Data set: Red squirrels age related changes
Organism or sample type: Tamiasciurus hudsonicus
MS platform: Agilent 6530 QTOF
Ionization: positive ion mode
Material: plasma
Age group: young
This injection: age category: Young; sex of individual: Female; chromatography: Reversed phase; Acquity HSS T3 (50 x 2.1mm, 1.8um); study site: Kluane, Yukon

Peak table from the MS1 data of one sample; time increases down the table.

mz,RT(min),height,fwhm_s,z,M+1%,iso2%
910.021,29.03,2.8e3,31,-,-,-
885.994,29.03,2.3e3,4,-,-,-
681.774,29.04,2.7e3,6,-,-,-
934.030,29.04,2.1e3,7,-,-,-
393.375,29.04,4.5e3,36,1,28,-
897.988,29.04,2.6e3,4,-,-,-
929.085,29.05,8.6e3,36,-,-,-
903.031,29.05,6.3e3,45,-,-,-
74.088,29.06,4.1e3,36,-,-,-
141.000,29.07,1.1e4,36,-,-,-
176.966,29.07,5.2e3,36,-,-,-
951.007,29.09,2.6e3,15,-,-,-
734.743,29.09,2.1e3,35,-,-,-
923.249,29.09,3.8e3,6,-,-,-
601.665,29.11,3.0e3,36,1,55,-
733.740,29.12,3.7e3,36,-,-,-
681.780,29.13,2.7e3,8,-,-,-
147.961,29.13,2.3e3,11,-,-,-
173.974,29.14,6.6e3,36,-,-,-
925.032,29.14,3.9e3,35,-,-,-
917.056,29.14,3.9e3,24,-,-,-
927.014,29.14,3.3e3,4,-,-,-
305.068,29.14,3.2e3,16,-,-,-
80.940,29.14,2.8e3,36,-,-,-
909.020,29.15,8.8e3,36,-,-,-
885.018,29.15,4.3e3,37,-,-,-
900.015,29.15,2.8e3,26,-,-,-
922.264,29.16,1.0e4,36,1,36,-
735.774,29.16,3.1e3,13,1,52,27
934.037,29.16,2.6e3,6,-,-,-
185.126,29.17,2.7e3,14,-,-,-
688.733,29.17,2.2e3,35,-,-,-
128.985,29.18,2.4e3,15,-,-,-
945.085,29.18,2.2e3,25,-,-,-
453.431,29.18,2.1e3,21,-,-,-
918.024,29.20,2.9e3,18,-,-,-
186.004,29.20,2.6e3,20,-,-,-
129.032,29.21,2.9e3,35,-,-,-
135.930,29.22,2.8e3,45,-,-,-
167.076,29.23,2.6e3,4,-,-,-
877.018,29.23,2.4e3,16,-,-,-
92.961,29.23,2.2e3,36,-,-,-
721.774,29.24,3.0e3,36,-,-,-
668.794,29.24,2.6e3,36,-,-,-
694.827,29.24,2.6e3,36,-,-,-
934.024,29.25,3.0e3,10,-,-,-
899.008,29.25,2.4e3,9,-,-,-
680.807,29.28,3.9e3,36,-,-,-
147.961,29.28,2.4e3,14,-,-,-
215.011,29.30,2.4e3,34,-,-,-
898.992,29.31,2.2e3,5,-,-,-
667.790,29.33,8.4e3,36,-,-,-
159.007,29.33,4.0e3,36,-,-,-
167.079,29.33,3.2e3,36,-,-,-
870.948,29.33,2.1e3,14,-,-,-
64.006,29.34,2.2e3,36,-,-,-
952.015,29.35,3.9e3,36,1,72,-
158.021,29.35,3.0e3,36,-,-,-
142.995,29.36,4.6e3,36,-,-,-
920.009,29.36,3.7e3,36,1,78,-
918.004,29.36,3.2e3,8,-,-,-
898.975,29.41,2.5e3,6,-,-,-
167.022,29.42,7.7e3,36,1,11,-
927.015,29.42,3.6e3,17,-,-,-
305.069,29.42,3.2e3,19,-,-,-
925.995,29.43,5.5e3,28,-,-,-
895.005,29.43,4.2e3,35,-,-,-
720.764,29.43,3.9e3,35,-,-,-
185.126,29.43,2.5e3,12,-,-,-
687.732,29.44,4.0e3,36,-,-,-
934.999,29.45,2.9e3,13,1,67,-
719.760,29.46,6.9e3,34,-,-,-
143.036,29.46,4.2e3,36,-,-,-
685.727,29.46,3.2e3,19,-,-,-
874.981,29.46,2.6e3,10,-,-,-
703.745,29.47,1.2e4,5,1,52,-
932.036,29.47,1.0e4,37,1,68,-
897.945,29.47,9.7e3,12,-,-,-
890.979,29.47,4.7e3,13,-,-,-
891.975,29.47,4.3e3,16,-,-,-
919.007,29.47,4.0e3,15,-,-,-
917.988,29.47,3.5e3,5,-,-,-
875.963,29.47,3.0e3,35,-,-,-
128.985,29.47,2.1e3,8,-,-,-
140.995,29.49,1.1e4,29,-,-,-
903.753,29.49,6.3e3,17,1,62,-
133.930,29.49,4.0e3,29,-,-,-
901.780,29.50,1.2e4,24,-,-,-
703.566,29.50,1.2e4,6,-,-,-
855.743,29.50,6.5e3,25,1,61,-
687.558,29.50,3.6e3,29,-,-,-
952.755,29.50,2.5e3,15,-,-,-
928.808,29.51,7.9e3,26,-,-,-
930.785,29.51,4.1e3,8,-,-,-
898.711,29.51,2.8e3,11,-,-,-
290.927,29.51,2.4e3,27,-,-,-
698.607,29.51,2.2e3,7,1,54,-
680.635,29.52,3.8e3,29,-,-,-
305.020,29.52,3.1e3,25,-,-,-
934.736,29.52,3.1e3,10,1,59,-
